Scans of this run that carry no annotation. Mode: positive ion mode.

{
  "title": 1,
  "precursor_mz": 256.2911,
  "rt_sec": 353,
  "ms2": [[93.068,610],[113.130,541],[124.040,999],[193.138,389],[202.127,778],[227.147,679],[229.208,557],[236.983,526]]
}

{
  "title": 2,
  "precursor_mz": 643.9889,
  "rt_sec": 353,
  "ms2": [[89.059,387],[103.071,426],[133.085,999],[177.110,758],[227.195,336],[277.066,340],[355.157,363],[440.772,367],[447.166,336],[455.317,399],[462.284,415],[502.839,371],[514.866,446],[518.820,466],[535.312,340],[544.101,426],[570.704,438],[627.427,533]]
}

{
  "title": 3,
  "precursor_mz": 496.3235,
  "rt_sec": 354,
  "ms2": [[104.107,887],[105.109,286],[168.151,135],[184.075,999],[211.070,145],[227.131,139],[227.203,119],[284.883,169],[321.400,115],[367.785,164],[391.794,144],[400.788,137],[402.190,160],[419.845,159],[445.213,117],[448.015,142],[457.362,144],[462.972,140]]
}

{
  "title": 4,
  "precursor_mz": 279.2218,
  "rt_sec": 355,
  "ms2": [[81.071,999],[121.097,515],[123.116,949],[133.105,428],[137.128,695],[141.089,540],[150.975,627],[185.902,857],[193.167,534],[209.150,527],[211.897,739],[211.958,770],[220.934,608],[223.163,422],[238.182,490],[241.190,571],[269.919,801],[277.257,540]]
}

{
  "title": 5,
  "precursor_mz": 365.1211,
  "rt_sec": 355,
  "ms2": [[154.096,689],[175.024,180],[202.946,449],[223.848,929],[261.706,180],[263.004,459],[300.877,170],[319.731,180],[333.134,699],[333.904,999],[338.369,869],[341.196,300],[342.887,789],[344.675,639],[351.190,240]]
}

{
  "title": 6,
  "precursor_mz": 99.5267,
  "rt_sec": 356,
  "ms2": [[79.018,469],[88.022,999],[90.521,244],[91.544,170],[97.031,360]]
}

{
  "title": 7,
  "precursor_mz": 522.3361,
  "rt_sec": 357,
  "ms2": [[115.069,50],[117.090,48],[123.068,44],[124.998,52],[133.086,79],[184.073,999],[185.080,115],[313.877,43],[315.336,53],[426.829,58],[440.096,74],[486.278,43],[498.498,110],[504.345,58],[507.496,146],[508.515,45],[520.025,52],[520.328,57]]
}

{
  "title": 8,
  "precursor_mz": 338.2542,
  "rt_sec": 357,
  "ms2": [[93.031,999],[179.064,625],[189.856,208],[197.188,677],[206.927,495],[212.111,938],[237.059,669],[240.056,443],[245.111,652],[254.870,217],[279.886,834],[302.236,782],[311.875,252],[321.863,148],[322.681,295],[326.902,747]]
}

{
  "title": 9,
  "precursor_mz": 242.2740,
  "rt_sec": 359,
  "ms2": [[98.976,980],[116.003,805],[173.003,999],[193.945,756],[222.799,155],[227.796,679]]
}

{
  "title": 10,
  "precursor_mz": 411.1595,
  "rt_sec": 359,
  "ms2": [[225.155,250],[243.165,643],[259.154,147],[261.175,181],[269.176,261],[277.166,193],[279.185,165],[287.188,517],[289.208,124],[313.204,181],[331.212,810],[332.215,144],[349.229,736],[369.182,139],[388.883,142],[392.919,207],[393.162,999],[394.157,139]]
}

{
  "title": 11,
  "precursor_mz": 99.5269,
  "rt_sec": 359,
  "ms2": [[79.019,211],[87.003,211],[88.022,999],[92.017,207]]
}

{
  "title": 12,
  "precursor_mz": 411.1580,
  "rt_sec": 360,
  "ms2": [[223.138,140],[225.148,62],[239.136,70],[241.145,155],[243.163,382],[259.166,94],[261.167,148],[261.194,90],[269.177,91],[279.178,124],[287.190,179],[305.203,227],[313.204,91],[324.220,59],[331.215,999],[349.225,279],[393.159,280],[406.672,71]]
}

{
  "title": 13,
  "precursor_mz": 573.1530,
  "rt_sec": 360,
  "ms2": [[135.117,531],[153.084,555],[175.127,426],[176.134,502],[217.051,654],[217.158,497],[277.183,426],[360.975,672],[377.284,497],[383.306,578],[413.170,415],[418.329,403],[452.801,426],[465.473,497],[467.480,502],[491.404,497],[553.343,999],[559.390,380]]
}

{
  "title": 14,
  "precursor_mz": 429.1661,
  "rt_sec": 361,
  "ms2": [[225.154,371],[243.162,312],[259.170,292],[261.172,243],[283.033,256],[287.190,307],[305.186,230],[305.214,213],[312.664,325],[331.217,771],[347.189,377],[349.233,287],[393.166,476],[395.168,571],[395.702,241],[411.175,999],[411.230,213],[412.170,776]]
}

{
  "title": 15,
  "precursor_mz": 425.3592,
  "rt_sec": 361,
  "ms2": [[175.113,112],[191.124,119],[233.176,94],[262.978,94],[284.878,165],[290.899,84],[322.310,999],[323.319,327],[324.328,85],[326.190,116],[340.843,106],[350.814,170],[351.864,116],[352.281,122],[384.866,112],[389.852,113],[396.846,191],[411.176,92]]
}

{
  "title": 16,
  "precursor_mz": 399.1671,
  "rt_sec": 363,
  "ms2": [[142.936,312],[160.126,385],[167.989,426],[198.182,403],[264.144,390],[294.869,385],[296.294,999],[301.911,380],[314.953,577],[333.287,344],[344.217,316],[344.368,344],[359.245,298],[361.184,440],[366.862,440],[366.997,403],[379.001,303],[382.827,357]]
}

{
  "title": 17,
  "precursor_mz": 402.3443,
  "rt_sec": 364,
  "ms2": [[119.083,19],[141.012,32],[189.109,19],[212.904,28],[219.209,24],[237.222,28],[276.115,23],[282.151,27],[283.263,999],[284.266,294],[285.266,47],[296.025,19],[297.314,28],[337.059,22],[343.147,28],[355.209,19],[355.265,24],[383.205,27]]
}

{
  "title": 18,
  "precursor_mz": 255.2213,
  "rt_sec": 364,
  "ms2": [[93.067,411],[97.100,454],[181.160,349],[199.173,483],[201.153,325],[213.038,167],[219.208,999],[219.260,511],[220.210,330],[236.955,473],[237.227,401],[237.782,167]]
}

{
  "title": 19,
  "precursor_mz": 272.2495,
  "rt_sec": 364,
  "ms2": [[171.139,503],[221.939,442],[255.036,357],[255.229,757],[257.253,454],[260.091,739],[270.316,999]]
}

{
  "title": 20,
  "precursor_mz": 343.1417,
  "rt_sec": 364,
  "ms2": [[105.034,180],[106.036,28],[111.065,62],[163.074,999],[164.078,151],[185.043,46],[199.140,69],[252.909,58],[263.876,54],[274.138,135],[292.822,97],[314.904,58],[315.385,65],[323.290,46],[325.102,68],[331.190,107],[340.924,59],[341.242,73]]
}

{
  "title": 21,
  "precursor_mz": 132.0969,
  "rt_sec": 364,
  "ms2": [[86.094,723],[90.053,234],[113.970,999],[123.081,128]]
}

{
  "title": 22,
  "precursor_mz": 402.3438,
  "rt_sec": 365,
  "ms2": [[173.102,13],[283.263,999],[284.265,88],[285.274,31],[386.889,12]]
}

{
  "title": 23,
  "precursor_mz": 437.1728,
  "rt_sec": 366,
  "ms2": [[225.149,474],[269.179,241],[279.185,234],[287.182,268],[305.197,401],[313.183,168],[331.219,451],[349.225,359],[357.238,479],[357.836,206],[365.150,168],[375.243,999],[376.247,395],[390.857,173],[400.892,189],[419.180,472],[420.229,168],[431.525,163]]
}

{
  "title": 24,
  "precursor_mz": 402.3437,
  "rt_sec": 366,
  "ms2": [[75.009,10],[165.164,12],[269.245,10],[281.092,10],[283.263,999],[284.079,15],[284.265,284],[285.271,23],[293.174,10],[306.158,10],[319.283,21],[320.285,40],[321.285,12],[400.352,14]]
}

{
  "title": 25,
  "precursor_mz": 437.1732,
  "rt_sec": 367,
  "ms2": [[207.054,353],[225.157,295],[241.145,562],[243.160,382],[259.158,199],[261.173,675],[279.188,203],[287.185,218],[305.200,296],[331.224,441],[357.227,503],[358.228,209],[375.236,658],[377.236,177],[385.153,212],[401.173,218],[419.175,999],[420.167,170]]
}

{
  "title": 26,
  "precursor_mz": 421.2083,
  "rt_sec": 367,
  "ms2": [[276.998,22],[278.006,14],[290.229,17],[299.891,22],[321.140,19],[331.216,19],[341.266,999],[341.388,13],[342.264,193],[342.367,27],[360.174,30],[370.849,24],[374.995,16],[376.970,18],[388.062,22],[419.176,120],[419.259,16],[419.443,17]]
}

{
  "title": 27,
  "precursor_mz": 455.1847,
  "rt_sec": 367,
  "ms2": [[190.034,61],[225.151,64],[241.153,70],[243.166,129],[261.168,63],[264.829,88],[279.193,65],[287.189,97],[289.932,72],[305.195,110],[305.836,66],[332.211,73],[357.226,79],[373.203,82],[375.242,182],[376.242,65],[437.187,999],[438.194,186]]
}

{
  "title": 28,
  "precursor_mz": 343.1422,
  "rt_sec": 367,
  "ms2": [[105.037,300],[106.036,110],[163.075,999],[164.072,149],[243.865,207],[249.258,129],[283.896,166],[291.157,86],[297.328,137],[308.905,93],[310.119,50],[325.216,93],[327.211,95],[329.879,160],[332.394,54],[334.234,79],[341.272,215]]
}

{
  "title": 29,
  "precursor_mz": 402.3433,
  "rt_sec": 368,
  "ms2": [[85.114,13],[95.088,15],[151.097,78],[152.099,32],[181.010,14],[278.180,15],[283.262,999],[283.315,14],[284.264,183],[284.345,14],[316.211,15],[317.845,16],[319.284,22],[320.283,52],[321.294,22],[341.405,16],[350.990,13],[393.848,14]]
}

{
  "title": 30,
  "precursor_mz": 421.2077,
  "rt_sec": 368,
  "ms2": [[121.099,28],[230.122,38],[240.986,42],[245.986,32],[258.999,35],[300.880,55],[331.202,31],[341.266,999],[342.269,259],[343.267,37],[348.894,40],[365.155,28],[386.836,28],[388.889,34],[401.154,35],[402.173,49],[412.020,29],[419.174,205]]
}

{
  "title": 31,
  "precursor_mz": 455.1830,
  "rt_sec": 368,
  "ms2": [[110.103,104],[223.140,111],[226.152,98],[243.163,291],[259.156,88],[261.169,128],[264.848,145],[284.133,96],[307.892,112],[332.223,161],[338.886,117],[356.224,87],[357.231,171],[373.202,160],[375.241,132],[437.186,999],[438.196,300],[441.928,107]]
}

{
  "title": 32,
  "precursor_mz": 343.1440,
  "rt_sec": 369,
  "ms2": [[105.029,331],[106.044,206],[163.078,999],[171.042,40],[194.909,169],[226.216,176],[231.210,171],[272.878,116],[317.201,154],[332.880,145]]
}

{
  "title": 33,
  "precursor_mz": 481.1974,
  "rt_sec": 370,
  "ms2": [[135.010,343],[225.149,960],[233.076,528],[261.174,389],[264.010,278],[279.879,435],[287.188,585],[313.201,353],[331.210,328],[375.248,571],[401.251,999],[401.282,485],[419.275,496],[420.326,332],[439.008,268],[439.053,293],[452.832,289],[459.121,271]]
}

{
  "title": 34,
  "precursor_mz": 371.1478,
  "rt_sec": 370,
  "ms2": [[154.930,554],[183.040,503],[190.954,547],[196.868,471],[208.966,999],[234.068,503],[268.262,503],[309.274,509],[316.961,420],[331.209,643],[335.187,414],[349.877,636],[353.233,643],[353.369,503],[361.195,649],[369.156,910],[369.180,694],[369.343,477]]
}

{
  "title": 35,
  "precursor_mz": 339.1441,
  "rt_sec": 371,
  "ms2": [[132.832,99],[172.898,104],[181.080,439],[252.147,532],[260.048,395],[320.241,247],[337.098,999],[337.134,489],[337.241,263]]
}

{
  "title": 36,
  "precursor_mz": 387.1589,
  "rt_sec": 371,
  "ms2": [[135.083,241],[136.926,685],[190.951,273],[239.105,244],[254.253,241],[257.023,357],[289.211,270],[311.150,350],[324.859,286],[333.137,784],[350.860,302],[351.144,431],[356.863,241],[368.869,299],[369.162,999],[370.902,312],[384.727,293],[385.252,247]]
}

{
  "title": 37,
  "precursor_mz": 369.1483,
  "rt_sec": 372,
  "ms2": [[154.932,899],[185.106,370],[231.928,265],[278.853,280],[289.157,385],[290.891,485],[290.965,455],[296.830,230],[333.135,609],[334.138,305],[347.196,365],[351.154,559],[351.851,315],[352.154,400],[357.226,320],[367.159,370],[367.268,330],[369.152,999]]
}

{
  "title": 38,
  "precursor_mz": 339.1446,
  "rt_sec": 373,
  "ms2": [[177.137,513],[190.060,99],[246.953,455],[280.940,544],[288.927,256],[303.163,366],[316.872,392],[319.188,335],[327.182,345],[337.101,999]]
}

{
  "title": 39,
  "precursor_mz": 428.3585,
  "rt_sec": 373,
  "ms2": [[111.115,10],[121.098,13],[135.002,12],[201.197,14],[289.042,10],[300.902,12],[309.279,999],[310.281,239],[310.358,13],[311.288,31],[328.161,15],[361.862,12],[369.163,21]]
}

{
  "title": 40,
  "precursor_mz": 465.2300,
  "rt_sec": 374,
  "ms2": [[113.027,122],[125.127,115],[177.919,129],[248.086,183],[252.887,136],[253.204,104],[329.891,126],[367.290,108],[368.257,85],[385.299,999],[386.295,192],[386.819,94],[414.225,87],[419.264,99],[430.828,99],[437.834,102],[439.746,104],[450.246,134]]
}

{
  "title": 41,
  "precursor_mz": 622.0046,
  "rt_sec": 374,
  "ms2": [[89.056,685],[95.087,736],[113.135,773],[133.082,751],[196.088,817],[246.917,780],[331.947,743],[333.199,722],[341.869,846],[364.935,649],[380.858,649],[411.837,642],[417.827,649],[420.831,656],[433.907,773],[477.068,671],[522.349,802],[540.007,999]]
}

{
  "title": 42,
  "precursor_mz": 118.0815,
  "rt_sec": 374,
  "ms2": [[118.086,999],[118.199,105]]
}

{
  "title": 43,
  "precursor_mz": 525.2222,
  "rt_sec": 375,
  "ms2": [[207.054,202],[243.164,495],[251.084,332],[261.178,242],[269.173,291],[277.215,212],[287.188,323],[288.192,212],[331.214,390],[357.228,423],[375.242,355],[401.253,502],[419.273,211],[445.284,999],[446.277,291],[446.308,234],[447.301,227],[508.007,305]]
}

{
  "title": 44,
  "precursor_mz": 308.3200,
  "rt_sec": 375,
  "ms2": [[105.073,769],[149.095,604],[248.889,879],[269.909,999]]
}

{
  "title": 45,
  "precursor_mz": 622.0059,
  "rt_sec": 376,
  "ms2": [[117.091,118],[184.072,124],[204.969,111],[241.950,125],[273.159,104],[274.931,128],[288.922,144],[344.199,129],[391.966,110],[393.970,165],[451.658,121],[487.782,108],[540.024,104],[541.006,138],[558.024,167],[592.852,100],[619.402,999],[620.408,583]]
}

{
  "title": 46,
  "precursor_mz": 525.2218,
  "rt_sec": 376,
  "ms2": [[178.114,639],[223.139,516],[224.137,324],[227.206,360],[228.170,297],[233.071,738],[251.090,483],[259.153,315],[284.127,354],[331.214,837],[359.878,396],[375.257,480],[402.258,357],[408.829,345],[419.266,342],[445.286,999],[446.283,360],[467.220,297]]
}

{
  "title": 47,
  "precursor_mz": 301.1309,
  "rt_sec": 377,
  "ms2": [[233.189,894],[254.918,907],[255.173,999],[263.907,973],[266.896,881]]
}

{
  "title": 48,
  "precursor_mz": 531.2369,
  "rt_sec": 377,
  "ms2": [[225.007,664],[235.906,645],[272.934,582],[277.098,701],[375.168,569],[387.236,455],[426.828,658],[443.841,569],[451.491,600],[468.359,461],[472.318,525],[493.816,449],[498.489,999],[513.343,436],[513.982,645],[514.349,645],[528.242,480],[529.365,563]]
}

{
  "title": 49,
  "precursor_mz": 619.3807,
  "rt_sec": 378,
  "ms2": [[162.072,483],[163.094,500],[177.113,999],[182.065,573],[225.925,647],[244.926,528],[247.993,505],[265.101,568],[285.138,477],[309.129,545],[437.842,500],[443.133,568],[455.990,704],[494.029,511],[523.255,658],[592.395,772],[595.828,590],[617.366,647]]
}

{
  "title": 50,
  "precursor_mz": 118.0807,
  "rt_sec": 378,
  "ms2": [[99.035,999]]
}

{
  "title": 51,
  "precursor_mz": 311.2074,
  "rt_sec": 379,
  "ms2": [[99.122,999],[205.135,625],[266.884,648],[280.900,893],[281.284,236],[291.177,664],[308.001,206],[309.275,679],[309.349,709]]
}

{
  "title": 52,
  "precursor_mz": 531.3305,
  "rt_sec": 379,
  "ms2": [[177.107,360],[179.124,365],[224.893,467],[290.843,332],[299.118,414],[305.159,373],[339.034,328],[390.361,328],[407.041,467],[424.473,340],[425.310,467],[438.963,324],[442.891,479],[451.356,999],[453.224,496],[477.803,463],[498.487,369],[529.326,438]]
}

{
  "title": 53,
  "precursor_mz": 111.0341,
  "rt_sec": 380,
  "ms2": [[82.101,82],[88.022,999],[88.093,96],[100.008,225]]
}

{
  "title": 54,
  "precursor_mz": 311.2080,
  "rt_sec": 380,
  "ms2": [[139.110,825],[157.084,879],[198.000,879],[216.889,890],[240.902,814],[251.252,814],[258.850,792],[289.180,999],[292.708,195],[293.207,836]]
}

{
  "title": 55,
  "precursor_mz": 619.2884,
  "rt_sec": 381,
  "ms2": [[177.116,186],[241.121,210],[269.946,246],[371.238,148],[394.945,144],[416.335,150],[423.895,233],[435.456,166],[471.306,150],[487.226,148],[499.359,999],[506.435,161],[539.412,244],[546.780,173],[558.010,222],[600.004,210],[609.093,212],[617.365,192]]
}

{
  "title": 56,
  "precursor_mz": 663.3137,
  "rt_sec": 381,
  "ms2": [[89.057,215],[95.087,235],[113.055,201],[234.853,176],[310.141,187],[352.354,201],[365.146,172],[368.087,181],[372.797,174],[430.063,152],[520.313,221],[530.292,213],[543.389,999],[544.404,174],[583.375,201],[598.276,188],[627.755,158],[661.388,235]]
}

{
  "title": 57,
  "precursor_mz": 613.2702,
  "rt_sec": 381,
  "ms2": [[89.060,195],[131.077,282],[191.124,215],[212.953,210],[215.130,223],[233.077,200],[357.291,195],[361.127,195],[381.059,213],[403.319,309],[443.198,223],[459.330,252],[489.309,205],[533.338,999],[534.311,203],[565.347,220],[569.313,198],[571.436,232]]
}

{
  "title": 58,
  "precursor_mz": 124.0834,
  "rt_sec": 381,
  "ms2": [[123.011,201],[123.948,221],[124.034,439],[124.086,999]]
}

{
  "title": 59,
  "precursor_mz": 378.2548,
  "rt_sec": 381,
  "ms2": [[109.103,106],[140.039,999],[193.039,130],[207.108,72],[223.065,93],[244.088,162],[257.104,101],[263.076,72],[269.026,81],[294.860,111],[296.897,97],[297.240,95],[299.899,179],[307.840,207],[349.886,86],[357.861,87],[363.440,85],[366.856,127]]
}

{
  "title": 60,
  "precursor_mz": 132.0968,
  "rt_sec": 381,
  "ms2": [[86.096,494],[113.958,340],[132.097,999]]
}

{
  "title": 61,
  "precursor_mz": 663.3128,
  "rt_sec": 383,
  "ms2": [[231.139,367],[344.111,513],[377.166,371],[378.224,411],[407.271,495],[486.808,464],[490.169,455],[529.319,327],[543.389,596],[544.406,999],[544.500,393],[551.797,442],[571.218,380],[571.638,473],[608.764,464],[613.764,495],[661.346,530],[661.471,345]]
}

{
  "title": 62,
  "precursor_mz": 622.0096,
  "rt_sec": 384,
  "ms2": [[87.043,578],[117.090,524],[124.082,788],[186.962,548],[228.966,530],[229.924,535],[269.944,957],[270.914,542],[329.983,548],[413.977,542],[475.997,674],[499.300,620],[500.079,999],[519.981,500],[523.634,674],[539.412,626],[540.010,560],[558.163,578]]
}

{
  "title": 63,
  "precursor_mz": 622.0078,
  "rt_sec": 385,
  "ms2": [[87.045,628],[89.068,581],[133.088,999],[227.922,481],[265.945,604],[267.175,447],[284.182,519],[288.934,500],[311.944,585],[317.213,642],[349.964,466],[413.976,675],[452.935,519],[477.985,747],[489.739,462],[498.789,452],[531.704,519],[540.010,576]]
}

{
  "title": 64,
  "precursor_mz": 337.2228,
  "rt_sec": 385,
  "ms2": [[158.996,582],[295.064,653],[315.885,621],[319.219,999],[320.974,558],[335.308,566]]
}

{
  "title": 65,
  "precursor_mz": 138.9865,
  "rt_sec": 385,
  "ms2": [[84.962,328],[102.967,707],[120.979,999],[138.989,634]]
}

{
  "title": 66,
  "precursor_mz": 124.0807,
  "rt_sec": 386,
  "ms2": [[105.002,999],[107.058,842]]
}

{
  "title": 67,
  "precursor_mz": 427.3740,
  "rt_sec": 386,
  "ms2": [[309.276,12],[324.325,999],[325.328,287],[326.332,29]]
}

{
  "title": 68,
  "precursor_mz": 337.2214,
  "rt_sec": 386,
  "ms2": [[182.057,180],[206.932,220],[245.867,919],[245.945,610],[272.990,200],[317.873,999],[334.006,180]]
}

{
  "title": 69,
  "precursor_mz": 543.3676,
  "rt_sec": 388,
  "ms2": [[175.024,744],[177.108,584],[204.998,540],[248.938,576],[267.236,576],[283.264,459],[361.360,445],[480.494,751],[496.450,766],[497.273,503],[498.503,999],[508.511,481],[509.992,452],[514.796,839],[520.810,737],[541.279,569],[541.335,671],[541.840,591]]
}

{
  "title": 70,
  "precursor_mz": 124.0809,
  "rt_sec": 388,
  "ms2": [[124.035,169],[124.047,224],[124.085,999]]
}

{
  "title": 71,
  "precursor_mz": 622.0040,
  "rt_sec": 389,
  "ms2": [[133.088,776],[178.174,467],[182.970,443],[254.934,642],[257.063,386],[265.198,325],[289.946,491],[323.217,366],[351.959,329],[360.861,370],[434.204,422],[439.770,337],[467.854,402],[479.077,422],[581.353,394],[606.855,438],[619.440,999],[620.436,467]]
}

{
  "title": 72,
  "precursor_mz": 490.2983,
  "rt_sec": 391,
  "ms2": [[97.101,855],[103.072,863],[219.225,689],[259.082,779],[261.947,818],[262.075,530],[265.193,999],[283.165,689],[288.932,560],[301.090,552],[324.322,734],[346.268,681],[349.125,832],[411.122,727],[426.838,575],[429.849,757],[455.158,530],[484.871,802]]
}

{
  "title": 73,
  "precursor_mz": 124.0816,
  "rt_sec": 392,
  "ms2": [[107.058,999]]
}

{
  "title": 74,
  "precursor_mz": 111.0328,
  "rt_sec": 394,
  "ms2": [[88.022,999],[101.014,348]]
}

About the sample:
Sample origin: Homo sapiens
MS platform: maXis
Study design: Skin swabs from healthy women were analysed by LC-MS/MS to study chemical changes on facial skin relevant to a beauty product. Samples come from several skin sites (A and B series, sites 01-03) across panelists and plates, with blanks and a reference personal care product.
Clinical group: healthy
Method: C18 reverse phase, ESI positive, maXis
Extract: ethanol-water 1:1
Material: facial skin swab
Study: Shiseido skin samples
